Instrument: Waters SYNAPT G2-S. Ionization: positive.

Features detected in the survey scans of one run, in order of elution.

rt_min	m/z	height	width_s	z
12.90	841.5567	1.4e3	48	2
12.90	837.0382	5.2e2	28	-
12.90	807.8802	5.0e2	32	3
12.90	807.1175	3.6e2	20	-
12.90	809.0032	3.5e2	24	-
12.90	806.1669	2.1e2	20	-
12.98	806.0671	1.1e3	20	-
12.98	790.5436	1.0e3	32	-
12.98	368.4243	6.5e2	105	-
12.98	807.7394	6.2e2	20	3
12.98	807.9751	6.0e2	41	-
12.98	808.3376	5.6e2	28	-
12.98	807.7789	4.6e2	28	-
13.04	822.5681	5.5e2	48	-
13.04	825.5709	5.2e2	45	-
13.04	808.1587	5.2e2	45	-
13.04	273.0933	3.4e2	20	-
13.04	808.7272	3.2e2	32	-
13.18	102.1281	2.0e3	17	-
13.18	137.1081	8.0e2	25	-
13.18	257.1364	4.8e2	20	-
13.18	164.1186	4.7e2	113	-
13.23	762.5097	1.6e3	25	-
13.23	215.1261	1.3e3	24	-
13.23	165.1141	1.3e3	20	-
13.23	842.0615	1.2e3	17	-
13.23	173.0790	1.1e3	54	-
13.23	148.0871	8.6e2	24	-
13.23	213.1113	7.5e2	20	-
13.31	804.0390	2.0e3	12	-
13.31	217.1050	1.7e3	45	-
13.31	808.0761	1.4e3	12	-
13.31	843.0640	1.3e3	12	-
13.31	375.2135	1.2e3	37	-
13.37	805.5070	1.7e3	21	-
13.37	194.1180	1.0e3	46	-
13.46	739.4603	2.0e3	21	-
13.52	750.5031	1.4e3	25	-
13.52	544.2651	1.3e3	21	-
13.52	761.4379	1.2e3	26	-
13.52	290.0761	8.3e2	21	-
13.73	239.8886	1.5e3	12	-
13.73	273.8548	1.4e3	17	-
13.73	102.0133	1.3e3	52	-
13.73	200.8575	1.2e3	12	-
13.73	225.9115	1.1e3	12	-
13.73	211.8942	1.1e3	12	-
13.73	229.8600	1.1e3	24	-
13.73	104.0089	6.6e2	25	-
13.81	293.8543	1.9e3	13	-
13.81	201.8648	9.0e2	37	-
13.81	138.9617	8.8e2	17	-
13.81	331.8862	3.6e2	52	-
13.86	136.4629	1.0e3	24	-
13.86	145.9296	8.4e2	36	-
13.86	232.8679	5.1e2	32	-
13.86	336.8609	5.1e2	23	-
13.86	102.4565	4.9e2	20	-
13.86	104.9585	4.9e2	20	-
13.94	303.8837	1.8e3	48	-
13.94	173.8697	9.9e2	37	-
13.94	291.8583	8.3e2	45	-
13.94	149.9570	8.2e2	45	-
13.94	185.8936	8.0e2	36	-
13.94	216.9352	7.1e2	25	-
13.94	187.4055	6.0e2	32	-
13.94	196.4112	5.4e2	28	-
13.94	318.7914	5.0e2	37	-
13.94	224.9068	4.5e2	43	-
13.94	204.3960	4.0e2	36	-
13.94	186.9566	3.8e2	33	-
13.94	187.9068	3.6e2	15	-
13.94	216.8724	3.1e2	36	-
13.94	249.3983	3.0e2	28	-
13.94	111.4613	2.6e2	36	-
13.94	158.0042	2.6e2	20	-
13.94	220.3831	2.2e2	28	-
14.00	172.8623	1.6e3	60	-
14.00	295.8362	1.4e3	48	1
14.00	348.8867	1.3e3	48	-
14.00	453.7834	1.3e3	40	-
14.00	210.4082	9.5e2	33	-
14.00	408.7864	8.0e2	45	-
14.00	110.9610	6.9e2	61	-
14.00	363.7892	5.9e2	32	-
14.00	127.4576	5.6e2	16	-
14.00	298.8556	5.1e2	45	-
14.00	256.8840	5.0e2	36	-
14.00	207.9338	5.0e2	56	-
14.00	282.2220	4.8e2	40	-
14.00	159.9643	4.7e2	40	-
14.00	368.8290	4.2e2	28	-
14.00	174.1287	3.6e2	53	-
14.00	205.4159	3.5e2	43	-
14.00	235.8621	2.9e2	43	-
14.00	197.8911	2.8e2	35	-
14.06	218.8672	2.1e3	53	-
14.06	171.4198	9.3e2	28	-
14.06	260.8623	8.2e2	48	-
14.06	278.3437	6.9e2	52	-
14.06	151.9449	6.8e2	20	-
14.06	308.8622	6.7e2	45	-
14.06	226.3944	5.5e2	23	-
14.06	180.4250	5.0e2	23	-
14.06	263.8731	4.9e2	56	-
14.06	127.9729	4.6e2	53	-
14.06	169.9553	4.3e2	41	-
14.06	334.8244	4.2e2	32	-
14.06	262.3570	3.9e2	28	-
14.06	370.8360	3.9e2	33	-
14.06	259.8540	3.4e2	33	-
14.06	256.8774	3.3e2	32	-
14.06	219.4153	3.3e2	32	-
14.06	201.4059	3.3e2	20	-
14.06	149.9522	3.0e2	40	-
14.06	157.8975	2.4e2	28	-
14.06	443.7272	2.2e2	28	-
14.14	240.3916	7.7e2	32	-
14.14	214.9195	6.8e2	45	-
14.14	206.9489	6.5e2	56	-
14.14	239.3535	5.1e2	56	-
14.14	261.8536	4.2e2	36	-
14.14	292.8576	3.9e2	33	-
14.14	232.8649	3.3e2	32	-
14.14	461.7387	2.9e2	48	-
14.14	194.9450	2.9e2	20	-
14.14	516.7252	2.6e2	36	-
14.20	276.8869	9.1e2	32	-
14.20	168.9221	8.7e2	43	-
14.20	408.8530	7.8e2	40	-
14.20	165.9223	6.6e2	40	-
14.20	196.8888	5.3e2	33	-
14.20	248.3596	5.1e2	45	-
14.20	279.0893	4.2e2	32	-
14.20	169.9161	3.0e2	28	-
14.20	307.9422	2.4e2	36	-
14.28	242.8927	4.8e2	16	-
14.28	336.8036	3.0e2	28	-
14.28	155.9742	2.3e2	32	-
14.28	314.8408	2.2e2	28	-
14.33	168.9251	7.0e2	20	-
14.33	291.8632	5.4e2	28	-
14.33	193.9380	4.9e2	20	-
14.33	357.8074	2.8e2	40	-
14.33	480.7834	2.6e2	32	-
14.41	237.9411	1.1e3	35	-
14.41	174.8778	6.1e2	45	-
14.41	216.9316	4.6e2	56	-
14.41	280.0964	2.7e2	20	-
14.41	521.7060	2.4e2	36	-
14.47	216.9402	4.3e2	25	-
14.47	295.8721	3.9e2	28	-
14.47	332.8219	2.1e2	16	-
14.53	243.9017	5.6e2	36	-
14.53	140.9953	5.0e2	48	-
14.53	313.8827	3.6e2	33	-
14.61	279.0972	5.6e2	36	-
14.61	177.1260	3.1e2	28	-
14.61	148.9774	1.9e2	33	-
14.74	185.9299	5.5e2	23	-
